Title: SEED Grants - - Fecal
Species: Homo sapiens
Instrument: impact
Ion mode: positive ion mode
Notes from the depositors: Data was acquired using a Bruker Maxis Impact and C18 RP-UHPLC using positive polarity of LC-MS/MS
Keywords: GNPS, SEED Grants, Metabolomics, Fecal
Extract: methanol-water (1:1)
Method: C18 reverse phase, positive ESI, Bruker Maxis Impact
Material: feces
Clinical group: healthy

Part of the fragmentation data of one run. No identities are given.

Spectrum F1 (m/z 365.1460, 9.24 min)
90.9784:393 158.9660:100 226.9533:83 243.1065:70 300.8967:45 363.2265:36 365.1464:999

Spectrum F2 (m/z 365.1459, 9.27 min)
90.9786:253 158.9701:168 222.9161:34 226.9577:50 243.1068:70 300.8980:37 365.1461:999

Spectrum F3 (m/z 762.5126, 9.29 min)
184.0817:65 337.1126:230 338.1154:43 445.2442:71 727.5126:470 728.0093:270 728.5169:999 729.0193:699 729.5219:390 730.0184:156 758.5493:97 759.0402:127 759.5109:60 759.5657:114 760.4947:54

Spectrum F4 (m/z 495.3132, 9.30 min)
90.9790:78 158.9687:192 226.9585:106 382.8401:31 400.8576:39 493.3431:37 495.3139:999

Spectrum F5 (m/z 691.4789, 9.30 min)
101.0642:28 216.9283:26 226.9590:80 365.1460:44 688.1254:78 688.4675:74 688.7955:70 689.1329:56 689.4908:114 691.4821:999

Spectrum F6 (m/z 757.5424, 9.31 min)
184.0744:16 365.1424:21 445.2504:27 447.3062:15 697.5026:9 727.5088:37 728.0117:33 728.5186:70 729.0176:47 753.8123:9 754.0038:34 754.5236:29 755.5295:40 755.5808:39 757.5388:999

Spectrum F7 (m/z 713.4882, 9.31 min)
101.0651:29 115.0763:23 157.1066:22 389.2623:33 390.2629:18 399.2186:23 445.2915:22 447.2960:37 490.8176:23 505.3498:28 677.4807:19 690.4865:35 690.9870:31 691.4974:19 709.4250:28 709.9693:40 710.4337:146 710.4897:81 710.7960:22 710.9827:24 711.4439:50 711.5010:42 711.5656:22 713.4951:999

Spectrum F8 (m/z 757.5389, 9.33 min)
175.1373:6 331.2202:5 447.3048:11 505.3520:8 563.3922:7 679.4786:6 727.5065:15 728.0157:13 728.5156:14 729.0195:9 737.5139:9 754.0095:14 754.5165:18 755.5294:12 755.5790:13 757.5392:999

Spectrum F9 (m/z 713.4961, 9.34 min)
117.0927:9 313.1997:8 387.2552:9 677.4614:10 690.4869:46 690.9868:25 691.4897:12 709.9823:16 710.4818:34 710.9785:9 711.5032:23 711.5482:20 713.4941:999

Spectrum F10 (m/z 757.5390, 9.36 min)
175.1384:6 186.1288:7 389.2608:6 447.3088:7 505.3467:8 621.4335:7 757.5395:999

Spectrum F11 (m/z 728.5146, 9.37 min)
226.9617:20 337.1177:39 390.8603:22 725.4105:35 725.5485:27 726.4033:22 726.5040:99 727.0019:149 728.5166:999

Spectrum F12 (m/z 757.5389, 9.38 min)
117.0940:7 175.1379:5 389.2599:6 447.3035:7 505.3466:6 563.3914:7 621.4360:5 737.5227:5 757.5389:999

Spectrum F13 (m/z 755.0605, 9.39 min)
117.0940:999 157.1076:480 175.1359:464 186.1287:387 313.2079:317 331.2168:502 389.2626:970 447.3031:961 448.3046:220 457.3244:191 505.3454:923 563.3910:973 564.3912:260 621.4338:797 622.4365:243 679.4761:710 680.4714:239 737.5206:451 751.4667:217 751.5377:502 752.5422:390 753.5167:927

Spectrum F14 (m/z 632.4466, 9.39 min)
90.9781:57 158.9678:102 226.9579:255 337.1153:23 390.8650:39 498.8035:31 629.4260:78 629.4979:47 629.7618:99 630.0933:53 630.4312:28 630.5200:32 630.9233:34 632.4464:999

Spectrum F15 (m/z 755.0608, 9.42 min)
99.0828:225 117.0942:947 157.1086:347 157.1269:382 175.1377:584 186.1288:480 233.1802:227 313.2060:294 331.2156:344 371.2487:281 389.2597:705 390.2647:192 447.3047:999 448.3058:193 505.3462:778 506.3516:319 561.3772:203 563.3926:902 564.3953:273 621.4312:496 679.4750:609 680.4858:203 737.5270:405 738.5172:189 751.5359:284 753.5004:293 753.5494:368

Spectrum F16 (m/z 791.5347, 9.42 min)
184.0788:49 605.5653:79 756.5342:51 757.0364:42 757.5389:999 758.0386:849 758.5403:504 759.0430:170

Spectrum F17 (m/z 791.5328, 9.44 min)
184.0793:45 605.5659:57 756.5271:89 757.0371:46 757.5389:999 758.0395:842 758.5420:472 759.0413:207 759.5518:41

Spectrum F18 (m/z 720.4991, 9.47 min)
211.0986:42 226.9546:47 240.9252:27 337.1162:42 437.2210:45 490.8142:27 533.3918:32 540.7993:35 716.8064:27 717.1407:101 717.4924:169 717.5656:79 717.8327:64 718.1667:38 718.5024:100 720.5027:999

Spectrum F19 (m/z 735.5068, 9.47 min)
117.0947:45 216.9277:68 226.9564:70 304.2756:46 305.2748:42 698.4625:52 731.8008:62 732.1630:253 732.4989:229 732.8356:175 733.1785:89 733.5146:135 735.5080:999

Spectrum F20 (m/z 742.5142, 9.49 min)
99.0807:26 115.0778:67 117.0940:46 157.1080:25 175.1365:19 226.9529:18 233.1785:26 313.2100:16 331.2179:24 337.1147:17 365.1482:16 387.2476:21 389.2617:43 445.2871:19 447.3072:37 487.3365:18 503.3262:28 505.3466:70 563.3873:28 621.4329:34 679.4865:25 717.7898:17 718.4827:16 719.5182:28 720.0195:23 737.5130:35 738.8073:20 739.5135:41 739.5859:75 740.5033:24 740.5988:48 742.5140:999

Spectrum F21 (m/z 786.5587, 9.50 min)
157.1249:16 184.0791:89 226.9564:32 365.1470:23 466.8722:15 563.3934:15 605.5615:54 608.7856:19 756.5305:110 757.0336:121 757.5391:361 758.0414:235 758.5474:53 783.6166:46 784.5266:35 784.6078:49 786.5610:999

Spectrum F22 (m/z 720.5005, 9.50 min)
184.0772:37 226.9554:58 337.1178:44 365.1449:38 490.8242:47 492.8126:33 540.7927:57 558.8203:37 703.4721:33 717.1331:91 717.4877:244 717.5652:147 717.8229:185 718.1651:108 718.4979:70 718.5521:74 718.8253:41 720.5007:999

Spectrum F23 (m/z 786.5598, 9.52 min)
117.0925:7 184.0796:30 226.9590:6 313.2013:5 330.9001:7 337.1112:6 365.1477:7 389.2608:6 445.2409:8 447.2985:5 448.3009:6 505.3384:10 605.5679:21 621.4374:10 679.4794:5 756.5231:28 757.0319:23 757.5395:52 758.0439:48 758.5560:8 783.5263:10 783.6100:24 784.5513:10 784.6013:11 785.0213:6 786.5591:999

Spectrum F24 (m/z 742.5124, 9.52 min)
87.0457:12 99.0840:10 147.1224:8 157.1075:9 186.1291:10 226.9563:17 389.2642:13 429.3017:9 447.2981:11 505.3460:16 621.4293:11 679.4792:17 690.4949:9 717.8215:12 718.1599:12 719.5102:43 720.0084:14 737.5154:8 739.5304:17 739.5879:36 740.5229:22 740.5859:27 742.5146:999

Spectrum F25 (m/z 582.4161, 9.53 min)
226.9547:41 240.9263:110 241.9202:50 267.1640:60 280.9228:43 308.9162:54 330.8961:65 348.9099:77 398.8862:46 400.8540:79 579.4370:64 579.9154:40 580.4193:59 580.9106:51 582.4183:999

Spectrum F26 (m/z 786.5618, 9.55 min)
117.0933:8 175.1368:6 184.0785:11 389.2615:12 447.3028:7 505.3504:6 563.3887:7 621.4354:6 757.5323:9 758.0347:5 783.6083:10 786.5610:999

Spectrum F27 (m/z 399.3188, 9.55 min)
163.0792:30 337.1116:48 397.2998:43 399.3183:999

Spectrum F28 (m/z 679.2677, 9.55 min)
337.1147:434 338.1173:81 365.1461:999 366.1496:275 677.4883:53

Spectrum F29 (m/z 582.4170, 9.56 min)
158.9696:88 184.8965:67 226.9639:55 240.9233:143 242.9305:65 267.1656:124 308.9153:135 322.8737:77 330.8982:143 348.9088:60 352.8469:58 370.8876:57 376.9011:65 398.8864:85 450.8318:58 579.4431:110 580.4340:106 582.4178:999

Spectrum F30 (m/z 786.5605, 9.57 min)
117.0944:5 389.2609:6 447.3041:8 505.3489:7 563.3894:6 621.4327:6 679.4794:6 786.5610:999

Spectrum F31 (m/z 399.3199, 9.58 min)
129.9856:26 337.1115:31 399.3188:999

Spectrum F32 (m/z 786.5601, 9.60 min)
447.3050:8 505.3482:7 563.3895:6 621.4304:5 786.5601:999

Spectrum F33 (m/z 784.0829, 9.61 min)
99.0842:214 115.0778:206 117.0945:589 157.1072:225 157.1259:268 175.1376:517 186.1291:525 215.1495:189 233.1810:342 313.2067:229 331.2173:277 389.2613:635 447.3020:999 448.3068:245 505.3481:859 506.3500:314 563.3906:932 564.3979:234 621.4343:678 679.4750:667 680.4800:381 717.5159:228 737.5170:479 738.5225:185 780.8694:352 781.2040:303 781.5358:371 781.8742:209

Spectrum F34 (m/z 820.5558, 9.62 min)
785.5515:49 786.5593:999 787.0616:852 787.5628:529 788.0633:171 788.5665:50

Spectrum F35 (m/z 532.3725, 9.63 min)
158.9677:50 226.9566:18 300.8964:19 331.2145:19 337.1155:19 371.2516:22 389.2571:23 447.2943:19 529.3689:29 529.4136:27 530.3820:21 530.4317:26 532.3720:999

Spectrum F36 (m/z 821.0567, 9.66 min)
785.5532:94 786.0577:97 786.5601:999 787.0618:771 787.5630:359 788.0624:155 788.5671:44

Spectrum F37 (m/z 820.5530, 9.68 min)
785.5551:119 786.0605:85 786.5601:999 787.0616:816 787.5644:402 788.0653:160 788.5728:44 817.0915:58

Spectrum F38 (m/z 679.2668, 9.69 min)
337.1136:479 338.1172:76 365.1458:999 366.1503:281 677.4724:56

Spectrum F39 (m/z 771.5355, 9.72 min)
87.0475:8 90.9795:11 101.0645:7 117.0902:9 158.9659:25 184.0810:11 186.1318:7 226.9592:99 331.2210:8 337.1196:13 338.1215:10 362.9361:19 389.2541:9 414.3127:9 430.9323:12 447.2972:8 505.3439:9 563.3984:9 621.4305:8 679.4759:9 748.5403:19 749.0343:10 749.5374:10 751.5261:9 752.1891:8 768.5106:11 768.8497:7 769.4592:21 769.5317:10 769.5914:11 769.9573:20 771.5378:999

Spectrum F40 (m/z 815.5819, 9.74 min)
117.0954:7 175.1385:5 208.0054:8 215.1529:6 447.3049:7 505.3501:7 563.3907:9 785.5495:5 786.5632:20 787.0580:10 815.5818:999
